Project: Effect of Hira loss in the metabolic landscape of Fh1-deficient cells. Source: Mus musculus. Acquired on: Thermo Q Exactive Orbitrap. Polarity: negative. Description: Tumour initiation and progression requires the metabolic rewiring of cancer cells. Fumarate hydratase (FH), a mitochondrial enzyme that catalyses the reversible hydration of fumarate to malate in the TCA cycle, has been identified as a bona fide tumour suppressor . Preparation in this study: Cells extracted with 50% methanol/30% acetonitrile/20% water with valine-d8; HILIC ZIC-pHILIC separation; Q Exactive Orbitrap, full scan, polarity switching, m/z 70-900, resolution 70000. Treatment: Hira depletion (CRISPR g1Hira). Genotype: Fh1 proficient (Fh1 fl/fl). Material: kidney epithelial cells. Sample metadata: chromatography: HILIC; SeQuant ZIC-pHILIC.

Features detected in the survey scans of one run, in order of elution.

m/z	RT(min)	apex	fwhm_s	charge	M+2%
215.093	10.10	2.5e5	24	-	-
176.057	10.10	2.4e5	73	-	-
189.077	10.10	2.3e5	24	-	-
444.200	10.10	2.1e5	17	-	-
331.073	10.10	1.7e5	31	-	-
313.932	10.10	1.5e5	14	-	-
343.065	10.10	1.5e5	15	-	-
247.991	10.10	1.4e5	7	-	-
174.955	10.10	1.4e5	12	-	-
286.913	10.10	1.4e5	12	-	-
216.060	10.10	1.3e5	29	-	-
377.143	10.10	1.3e5	14	-	-
185.065	10.10	1.3e5	27	-	-
217.049	10.10	9.2e4	13	-	-
228.052	10.10	9.1e4	25	-	-
342.084	10.10	8.8e4	20	-	-
136.992	10.11	7.7e5	24	-	-
165.041	10.11	5.9e5	411	-	-
201.077	10.11	4.6e5	24	1	-
80.917	10.11	4.5e5	22	-	-
164.036	10.11	4.0e5	19	-	-
185.046	10.11	3.9e5	38	-	-
232.925	10.11	3.7e5	17	-	-
116.929	10.11	3.1e5	22	-	-
225.077	10.11	2.1e5	28	-	-
248.034	10.11	1.4e5	17	-	-
102.020	10.11	1.4e5	19	-	-
386.183	10.11	1.3e5	25	-	-
362.104	10.11	1.2e5	22	-	-
220.029	10.11	1.2e5	9	-	-
417.181	10.11	1.1e5	8	-	-
188.093	10.11	1.1e5	23	-	-
142.917	10.11	9.8e4	12	-	-
261.056	10.11	8.8e4	19	-	-
204.034	10.11	8.7e4	6	-	-
194.906	10.13	7.0e5	19	-	-
293.177	10.13	5.8e5	28	1	-
304.062	10.13	5.6e5	25	-	-
154.037	10.13	4.1e5	22	-	-
227.093	10.13	3.2e5	27	-	-
310.130	10.13	2.6e5	27	-	-
269.104	10.13	2.4e5	29	-	-
242.104	10.13	2.0e5	131	-	-
239.093	10.13	2.0e5	22	-	-
231.088	10.13	1.9e5	29	-	-
224.093	10.13	1.8e5	24	-	-
171.078	10.13	1.7e5	15	-	-
286.061	10.13	1.7e5	12	-	-
217.072	10.13	1.6e5	22	-	-
254.104	10.13	1.6e5	31	-	-
311.169	10.13	1.0e5	16	-	-
203.093	10.13	9.6e4	15	-	-
132.030	10.13	9.5e4	14	-	-
120.046	10.13	8.8e4	22	-	-
186.077	10.13	8.8e4	27	-	-
209.935	10.13	8.7e4	10	-	-
134.047	10.13	8.4e4	29	-	-
239.141	10.15	9.5e5	146	-	-
279.000	10.15	5.9e5	10	1	-
199.062	10.15	5.2e5	30	-	-
355.979	10.15	3.9e5	10	-	-
216.088	10.15	3.8e5	30	-	-
203.057	10.15	2.4e5	29	-	-
282.099	10.15	2.0e5	37	-	-
96.978	10.15	1.8e5	37	-	-
299.025	10.15	1.7e5	28	-	-
211.062	10.15	1.7e5	32	-	-
183.083	10.15	1.6e5	32	-	-
222.792	10.15	1.6e5	24	-	-
127.040	10.15	1.2e5	30	-	-
170.046	10.15	1.2e5	19	-	-
264.109	10.15	1.1e5	10	-	-
171.030	10.15	1.0e5	17	-	-
137.987	10.15	9.8e4	20	-	-
255.088	10.15	9.5e4	24	-	-
79.956	10.15	9.4e4	14	-	-
325.185	10.15	8.9e4	21	-	-
110.976	10.15	8.9e4	28	-	-
262.145	10.15	8.8e4	24	-	-
182.013	10.17	4.7e5	9	-	-
159.066	10.17	4.6e5	24	-	-
279.998	10.17	4.4e5	10	-	-
265.149	10.17	4.1e5	23	-	-
104.031	10.17	2.8e5	5	-	-
286.115	10.17	2.7e5	12	-	-
175.061	10.17	2.7e5	21	-	-
170.083	10.17	1.9e5	29	-	-
296.115	10.17	1.8e5	31	-	-
293.080	10.17	1.4e5	12	-	-
307.167	10.17	1.2e5	23	-	-
155.002	10.17	1.2e5	24	-	-
209.013	10.17	1.2e5	6	-	-
103.040	10.17	1.1e5	24	-	-
152.072	10.17	1.0e5	18	-	-
166.023	10.17	9.7e4	28	-	-
200.024	10.17	9.7e4	6	-	-
144.029	10.17	9.6e4	14	-	-
187.098	10.17	8.4e4	23	-	-
284.099	10.19	4.4e5	9	-	-
189.041	10.19	4.3e5	68	-	-
